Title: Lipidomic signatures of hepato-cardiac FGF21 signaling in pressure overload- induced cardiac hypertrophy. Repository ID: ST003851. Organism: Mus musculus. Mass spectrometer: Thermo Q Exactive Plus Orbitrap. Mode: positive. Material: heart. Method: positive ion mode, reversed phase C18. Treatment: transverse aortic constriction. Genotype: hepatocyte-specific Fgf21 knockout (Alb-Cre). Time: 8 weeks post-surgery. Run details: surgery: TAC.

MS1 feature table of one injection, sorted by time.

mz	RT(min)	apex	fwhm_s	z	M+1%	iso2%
873.6278	8.79	1.2e6	8	-	-	-
877.6231	8.79	1.2e6	9	-	-	-
839.5866	8.79	1.2e6	8	1	61	-
906.6382	8.79	1.1e6	8	-	-	-
327.0780	8.79	1.1e6	8	-	-	-
846.5800	8.79	9.3e5	8	-	-	-
844.6132	8.79	8.7e5	8	-	-	-
881.6339	8.79	8.3e5	8	-	-	-
207.1686	8.79	6.4e5	68	-	-	-
154.1421	8.79	4.9e5	59	-	-	-
213.1235	8.79	4.8e5	38	-	-	-
752.5605	8.82	9.0e5	15	-	-	-
285.3344	8.82	5.1e5	63	-	-	-
638.6091	8.85	6.9e5	74	-	-	-
764.5607	8.88	1.2e6	11	-	-	-
293.2446	8.88	4.4e5	40	-	-	-
262.2010	8.88	4.1e5	19	-	-	-
983.8765	8.95	6.9e5	41	1	67	-
321.2536	8.95	5.3e5	55	-	-	-
909.6705	8.98	9.9e5	10	-	-	-
162.1124	8.98	5.7e5	42	-	-	-
285.2365	8.98	5.3e5	15	-	-	-
207.1687	9.01	5.8e5	17	-	-	-
281.2223	9.01	4.7e5	61	-	-	-
321.2761	9.01	4.6e5	17	-	-	-
396.3321	9.01	4.5e5	19	-	-	-
271.1652	9.04	5.4e5	55	-	-	-
209.1843	9.04	4.9e5	23	-	-	-
293.1859	9.04	4.6e5	15	-	-	-
293.1971	9.04	4.2e5	13	-	-	-
155.1544	9.08	5.4e5	61	-	-	-
213.1680	9.08	4.6e5	28	-	-	-
197.2015	9.11	5.1e5	15	-	-	-
796.6230	9.14	8.6e5	19	-	-	-
261.2154	9.14	5.2e5	63	-	-	-
220.1334	9.17	5.3e5	25	-	-	-
275.1866	9.17	4.5e5	17	-	-	-
825.6209	9.20	6.4e5	9	-	-	-
162.1123	9.20	5.1e5	30	-	-	-
238.1073	9.20	4.3e5	25	-	-	-
